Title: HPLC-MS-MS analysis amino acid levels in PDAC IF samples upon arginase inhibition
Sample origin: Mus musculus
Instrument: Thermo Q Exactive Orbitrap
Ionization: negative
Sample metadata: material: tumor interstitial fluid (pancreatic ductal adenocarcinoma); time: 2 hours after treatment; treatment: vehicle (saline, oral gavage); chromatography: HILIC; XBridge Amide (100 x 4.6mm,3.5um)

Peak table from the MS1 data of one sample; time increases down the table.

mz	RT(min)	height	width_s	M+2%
151.0563	8.77	5.2e5	10	-
315.0809	8.77	4.0e5	7	-
168.0278	8.77	3.3e5	12	-
228.0489	8.77	3.2e5	12	-
107.0665	8.77	1.8e5	13	-
353.0372	8.77	1.1e5	9	-
82.0301	8.77	1.0e5	30	-
118.0543	8.77	8.0e4	25	-
308.9920	8.77	6.3e4	7	-
159.0106	8.77	5.3e4	7	-
146.4113	8.77	4.1e4	7	-
193.0353	8.79	7.5e5	12	-
72.9932	8.79	3.2e5	16	-
134.8947	8.79	2.3e5	14	-
236.9879	8.79	2.3e5	9	-
314.0971	8.79	1.5e5	7	-
89.0348	8.79	1.3e5	13	-
145.0696	8.79	1.2e5	16	-
337.0688	8.79	1.1e5	7	-
136.8916	8.79	8.7e4	14	-
279.0351	8.79	7.2e4	19	-
84.0458	8.79	6.8e4	13	-
471.1515	8.79	6.5e4	6	-
217.0832	8.79	6.4e4	12	-
235.9914	8.79	6.3e4	9	-
100.0404	8.79	5.9e4	55	-
158.9391	8.79	5.6e4	19	-
137.0276	8.79	5.5e4	23	-
352.0533	8.79	4.4e4	7	-
145.0870	8.79	3.7e4	14	-
133.0571	8.82	2.8e5	9	-
184.0017	8.82	2.8e5	13	-
330.0711	8.82	2.7e5	9	-
145.9994	8.82	1.9e5	13	-
399.0579	8.82	1.0e5	9	-
219.9784	8.82	1.0e5	10	-
369.0115	8.82	9.2e4	7	-
181.0386	8.82	8.9e4	10	-
266.0046	8.82	8.7e4	10	-
116.9286	8.82	7.5e4	9	-
61.0202	8.82	5.6e4	19	-
325.0418	8.82	5.0e4	9	-
97.0406	8.82	4.8e4	25	-
203.0825	8.82	4.7e4	17	-
221.9758	8.82	4.6e4	10	-
159.1027	8.82	3.7e4	29	-
88.9639	8.82	3.3e4	9	-
227.0649	8.84	2.8e5	12	-
244.0228	8.84	2.8e5	13	-
317.0395	8.84	1.5e5	6	-
132.8523	8.84	1.2e5	13	-
368.0270	8.84	9.7e4	6	-
171.0776	8.84	6.0e4	26	-
313.1130	8.84	6.0e4	10	-
132.6983	8.84	5.0e4	13	-
131.9748	8.84	4.2e4	9	-
60.0195	8.84	3.3e4	10	-
329.0873	8.87	2.3e5	9	-
172.0019	8.87	2.2e5	24	-
316.0553	8.87	2.1e5	9	-
281.9789	8.87	1.6e5	7	-
291.1311	8.87	1.6e5	9	-
92.0346	8.87	1.6e5	28	-
218.9944	8.87	1.2e5	9	-
398.0742	8.87	1.1e5	7	-
175.0361	8.87	9.8e4	13	-
157.0870	8.87	6.6e4	96	-
119.0305	8.87	6.2e4	7	-
321.0660	8.87	4.6e4	6	-
91.0506	8.87	3.8e4	25	-
109.0407	8.89	5.9e5	14	-
125.0357	8.89	3.7e5	14	-
124.0074	8.89	2.5e5	6	-
136.0374	8.89	2.0e5	10	-
133.0269	8.89	1.2e5	12	-
173.0046	8.89	9.0e4	6	-
136.0436	8.89	8.6e4	7	-
303.0238	8.89	8.2e4	6	-
385.0425	8.89	6.4e4	7	-
354.0117	8.89	6.1e4	7	-
296.0517	8.89	5.5e4	9	-
143.0543	8.89	3.3e4	13	-
258.0494	8.89	2.8e4	9	-
113.0357	8.92	3.7e5	13	-
114.0197	8.92	2.8e5	13	-
325.1746	8.92	2.5e5	6	-
162.0763	8.92	2.4e5	9	-
227.0592	8.92	1.7e5	4	-
246.0774	8.92	1.5e5	6	-
283.0968	8.92	1.5e5	6	-
198.0176	8.92	1.5e5	9	-
215.0820	8.92	1.1e5	10	-
95.0251	8.92	7.6e4	28	-
127.0150	8.92	7.2e4	22	-
394.1618	8.92	6.4e4	6	-
140.0119	8.92	5.8e4	12	-
190.0358	8.92	5.8e4	9	-
251.9891	8.92	5.0e4	7	-
205.9628	8.92	4.8e4	6	-
123.0200	8.92	4.5e4	9	-
227.1037	8.92	4.3e4	17	-
155.0464	8.92	4.0e4	6	-
347.0599	8.92	3.6e4	14	-
162.0701	8.94	5.8e5	9	-
312.0258	8.94	4.3e5	12	-
359.2182	8.94	2.2e5	10	-
230.0071	8.94	2.2e5	12	-
107.0390	8.94	1.9e5	10	-
288.0606	8.94	1.4e5	9	-
258.0383	8.94	1.3e5	13	-
341.0164	8.94	1.2e5	13	-
155.0594	8.94	1.2e5	9	-
272.9734	8.94	1.2e5	13	-
363.1306	8.94	1.1e5	9	-
292.0673	8.94	1.0e5	7	-
350.0991	8.94	9.0e4	7	-
118.0803	8.94	5.8e4	7	-
169.9861	8.94	4.7e4	9	-
274.1772	8.94	4.3e4	6	-
165.0777	8.94	4.2e4	7	-
165.0226	8.94	3.8e4	9	-
267.9630	8.96	5.2e5	10	14
180.1025	8.96	2.8e5	13	-
251.0408	8.96	2.7e5	7	-
326.1110	8.96	2.2e5	9	-
221.0307	8.96	2.1e5	10	-
247.0338	8.96	1.4e5	9	-
255.0479	8.96	9.7e4	7	-
235.0178	8.96	9.2e4	10	-
274.0446	8.96	8.6e4	6	-
301.0677	8.96	8.3e4	12	-
278.0519	8.96	7.9e4	7	-
349.1147	8.96	7.3e4	7	-
297.0606	8.96	7.3e4	6	-
120.0166	8.96	6.9e4	16	-
181.0349	8.96	6.7e4	13	-
388.0548	8.96	6.6e4	7	-
177.9678	8.96	5.5e4	7	-
438.9936	8.96	5.3e4	14	-
196.9943	8.96	4.7e4	9	-
175.0056	8.96	4.1e4	22	-
243.9187	8.96	3.4e4	7	-
213.0170	8.96	3.3e4	13	-
142.0408	8.96	3.0e4	15	-
156.9822	8.99	4.9e5	22	-
322.1037	8.99	1.8e5	9	-
410.0029	8.99	1.1e5	13	-
89.0558	8.99	8.3e4	23	-
218.1397	8.99	7.6e4	9	-
180.0415	8.99	7.1e4	16	-
295.9945	8.99	6.1e4	9	-
381.1423	8.99	4.8e4	9	-
180.0377	8.99	4.3e4	28	-
197.0488	8.99	4.1e4	9	-
463.9181	8.99	4.1e4	10	-
367.9385	8.99	3.6e4	7	-
178.1020	9.01	7.3e5	13	-
229.0231	9.01	5.6e5	12	8
252.0392	9.01	4.5e5	13	-
135.0961	9.01	3.3e5	13	-
272.0653	9.01	3.2e5	12	-
346.0563	9.01	3.0e5	17	-
156.9807	9.01	1.7e5	20	-
397.1741	9.01	1.6e5	10	-
253.0374	9.01	1.4e5	13	-
365.9406	9.01	1.3e5	12	-
327.0002	9.01	1.3e5	10	-
397.9669	9.01	1.1e5	10	-
137.0967	9.01	1.0e5	12	-
303.9963	9.01	1.0e5	10	-
208.0174	9.01	9.2e4	9	-
495.1509	9.01	6.5e4	6	-
187.9965	9.01	6.2e4	10	-
180.0878	9.01	5.8e4	36	-
255.0349	9.01	5.4e4	9	-
374.0558	9.01	4.5e4	7	-
130.0805	9.01	4.3e4	16	-
372.1308	9.01	4.2e4	6	-
217.0116	9.01	4.2e4	12	-
192.0039	9.01	3.8e4	7	-
138.1038	9.01	3.5e4	7	-
413.0153	9.01	3.3e4	9	-
221.0382	9.01	3.1e4	6	-
254.0375	9.01	2.9e4	9	-
446.1519	9.01	2.6e4	7	-
261.0503	9.04	4.6e5	13	-
157.0614	9.04	2.3e5	7	-
168.0780	9.04	1.3e5	16	-
370.0428	9.04	1.3e5	10	-
263.0664	9.04	1.3e5	12	-
276.0787	9.04	1.2e5	12	-
89.0478	9.04	1.1e5	24	-
299.9893	9.04	1.1e5	10	-
361.0440	9.04	8.1e4	10	-
424.9776	9.04	7.2e4	12	-
216.0280	9.04	6.6e4	13	-
351.0151	9.04	6.4e4	6	-
444.0330	9.04	5.9e4	13	-
126.0561	9.04	4.5e4	17	-
315.0382	9.04	4.4e4	9	-
459.0208	9.04	4.2e4	7	-
175.0736	9.04	4.2e4	9	-
473.0364	9.06	4.4e5	10	22
350.0165	9.06	5.1e4	10	-
139.9760	9.08	1.2e5	12	-
330.8979	9.08	1.1e5	9	-
89.0024	9.08	1.1e5	30	-
426.8778	9.08	9.6e4	9	-
401.9738	9.08	7.8e4	10	-
118.9308	9.08	6.9e4	13	-
359.0277	9.08	6.9e4	9	-
266.9678	9.08	6.5e4	7	-
128.9596	9.08	6.4e4	17	-
263.0972	9.08	6.1e4	17	-
289.9950	9.08	6.1e4	12	-
366.9606	9.08	5.2e4	7	-
266.0545	9.08	4.2e4	9	-
203.0674	9.08	3.8e4	7	-
134.9436	9.11	5.0e5	14	-
338.9295	9.11	4.7e5	9	22
240.9522	9.11	3.0e5	13	-
131.0906	9.11	2.6e5	21	-
436.9069	9.11	2.3e5	7	-
186.0173	9.11	2.2e5	13	-
328.9005	9.11	2.1e5	10	-
310.9344	9.11	1.7e5	10	-
268.9832	9.11	1.7e5	12	-
408.9116	9.11	1.3e5	13	-
97.9769	9.11	1.1e5	13	-
382.9558	9.11	1.0e5	6	-
158.9820	9.11	9.3e4	7	-
143.9706	9.11	8.7e4	10	-
454.9186	9.11	8.4e4	9	-
499.1076	9.11	8.4e4	10	-
268.9471	9.11	8.2e4	12	-
228.0642	9.11	8.1e4	14	-
412.9572	9.11	7.8e4	9	-
428.8748	9.11	7.5e4	7	-
284.9785	9.11	7.0e4	12	-
452.9022	9.11	6.6e4	9	-
438.9048	9.11	6.5e4	7	-
126.0309	9.11	5.9e4	69	-
159.9651	9.11	5.8e4	10	-
61.0202	9.11	4.9e4	20	-
404.9167	9.11	4.1e4	9	-
319.0440	9.11	3.7e4	6	-
168.9909	9.13	3.8e5	13	-
221.0667	9.13	2.7e5	16	-
359.0855	9.13	2.3e5	9	-
154.0575	9.13	2.0e5	48	-
238.8919	9.13	1.5e5	10	-
156.7832	9.13	1.4e5	10	-
457.0624	9.13	1.3e5	7	-
356.9408	9.13	1.1e5	9	-
314.9802	9.13	1.1e5	14	-
230.9233	9.13	1.0e5	10	-
156.5857	9.13	6.2e4	12	-
280.2364	9.13	3.7e4	10	-
261.1082	9.16	5.2e5	10	-
156.9201	9.16	2.7e5	13	-
157.0149	9.16	2.5e5	10	-
96.9695	9.16	1.9e5	16	-
186.0383	9.16	1.9e5	17	-
89.0282	9.16	1.8e5	7	-
294.9607	9.16	1.7e5	9	-
392.9378	9.16	1.4e5	9	-
439.0862	9.16	9.8e4	12	-
281.0877	9.16	8.5e4	17	-
202.9390	9.16	6.2e4	10	-
256.0912	9.16	3.8e4	9	-
263.0771	9.16	3.2e4	9	-
322.9555	9.18	4.2e5	10	-
224.9783	9.18	3.7e5	11	-
420.9324	9.18	2.6e5	7	-
190.0456	9.18	2.0e5	11	-
157.0054	9.18	1.7e5	16	-
312.9264	9.18	1.6e5	9	-
410.9048	9.18	1.1e5	7	-
213.0492	9.18	8.5e4	13	-
119.0253	9.18	6.3e4	13	-
404.9588	9.20	3.9e5	7	-
483.1331	9.20	2.4e5	10	-
229.0119	9.20	2.4e5	16	-
278.9863	9.20	1.8e5	10	-
394.9301	9.20	1.6e5	10	-
376.9641	9.20	1.5e5	9	-
423.1126	9.20	1.4e5	7	-
343.1123	9.20	1.2e5	13	-
458.9666	9.20	1.1e5	6	-
269.0044	9.20	1.0e5	10	-
492.9077	9.20	4.8e4	6	-
236.0652	9.23	2.7e5	23	-
378.9561	9.23	2.6e5	13	-
296.9525	9.23	2.5e5	11	-
486.9617	9.23	2.3e5	9	-
284.2676	9.23	2.0e5	123	-
323.0288	9.23	1.5e5	11	-
476.9333	9.23	1.2e5	9	-
250.9938	9.23	1.2e5	10	-
318.0684	9.23	9.6e4	7	-
298.9498	9.23	9.3e4	11	-
80.2513	9.23	5.4e4	6	-
388.9847	9.25	7.7e5	13	-
82.0033	9.25	2.6e5	6	-
253.0095	9.25	1.7e5	13	-
157.0114	9.25	1.6e5	35	-
460.9592	9.25	1.5e5	10	-
433.0115	9.25	8.0e4	8	-
127.0403	9.25	7.6e4	9	-
470.9878	9.28	4.0e5	14	-
245.0764	9.28	2.9e5	27	-
360.9901	9.28	2.2e5	17	-
442.9928	9.28	1.4e5	26	-
351.0077	9.28	1.2e5	21	-
102.9567	9.28	9.5e4	16	-
335.0128	9.28	5.8e4	8	-
128.0046	9.30	5.9e5	33	-
140.8401	9.30	4.3e5	13	-
126.9974	9.30	9.6e4	13	-
327.0801	9.30	5.4e4	9	-
170.0436	9.32	5.9e5	38	-
156.0278	9.32	3.2e5	36	-
141.0472	9.32	2.2e5	16	-
223.0044	9.32	1.9e5	17	-
129.0057	9.32	1.7e5	16	-
223.0581	9.32	1.3e5	45	-
140.6106	9.32	8.7e4	11	-
292.0108	9.35	3.0e5	34	-
222.9308	9.35	1.8e5	10	-
185.0431	9.35	1.5e5	52	-
462.9557	9.35	5.5e4	10	-
223.0109	9.37	5.1e5	48	-
96.9600	9.37	2.9e5	10	-
200.9452	9.37	2.4e5	13	-
417.0370	9.37	2.4e5	27	-
200.9727	9.37	2.0e5	30	-
140.2398	9.37	1.8e5	11	-
304.9946	9.37	1.5e5	8	-
178.9634	9.37	1.1e5	7	-
375.0154	9.37	6.7e4	16	-
141.0030	9.39	5.2e5	14	-
198.9754	9.39	4.2e5	57	-
141.3628	9.39	2.3e5	30	-
215.0328	9.39	2.0e5	15	-
223.1116	9.39	2.0e5	13	-
304.9997	9.39	1.6e5	10	-
142.0145	9.39	1.6e5	17	-
282.9483	9.39	1.4e5	14	-
364.9516	9.39	1.1e5	8	-
141.8016	9.39	1.1e5	6	-
196.0590	9.39	8.7e4	44	-
333.0593	9.42	8.2e4	11	-
212.0903	9.44	2.2e5	49	-
304.8759	9.44	1.5e5	27	-
140.6112	9.44	1.1e5	11	-
305.0867	9.44	8.4e4	11	-
387.3042	9.44	5.6e4	10	-
198.0750	9.46	2.1e5	42	-
387.2298	9.46	8.7e4	8	-
223.0086	9.49	6.3e5	52	-
305.0087	9.49	3.7e5	39	-
387.0004	9.49	3.6e5	48	-
364.9791	9.49	2.2e5	52	-
305.0465	9.49	1.9e5	44	-
140.9899	9.49	1.8e5	39	-
223.1415	9.49	1.4e5	42	-
130.0513	9.49	1.1e5	11	-
386.8207	9.49	8.4e4	18	-
142.0516	9.49	7.8e4	7	-
127.9964	9.51	4.4e5	52	-
389.2913	9.51	1.3e5	128	-
89.0275	9.51	1.2e5	10	-
253.0306	9.54	5.4e5	49	-
335.0338	9.54	4.5e5	32	-
82.0034	9.54	4.0e5	27	-
76.2576	9.54	2.3e5	48	-
446.9820	9.54	1.9e5	17	-
96.7584	9.54	1.3e5	45	-
129.0058	9.56	1.4e5	10	-
222.8984	9.56	1.2e5	28	-
222.9803	9.56	1.2e5	20	-
445.9890	9.56	6.2e4	10	-
362.9820	9.58	6.7e5	52	-
181.0717	9.58	2.8e5	17	-
223.0053	9.58	2.5e5	44	-
304.9996	9.58	1.9e5	28	-
252.0463	9.58	1.0e5	35	-
140.6717	9.61	2.2e5	58	-
308.0309	9.61	1.7e5	32	-
386.9930	9.61	1.5e5	44	-
195.0877	9.61	8.2e4	15	-
223.0292	9.63	4.2e5	55	-
140.9930	9.63	3.2e5	11	-
141.8016	9.63	2.1e5	14	-
223.1100	9.63	2.0e5	15	-
210.0077	9.63	1.8e5	42	-
141.7991	9.63	1.8e5	37	-
463.0124	9.63	1.3e5	51	-
346.0191	9.63	1.1e5	14	-
95.0250	9.63	4.7e4	17	-
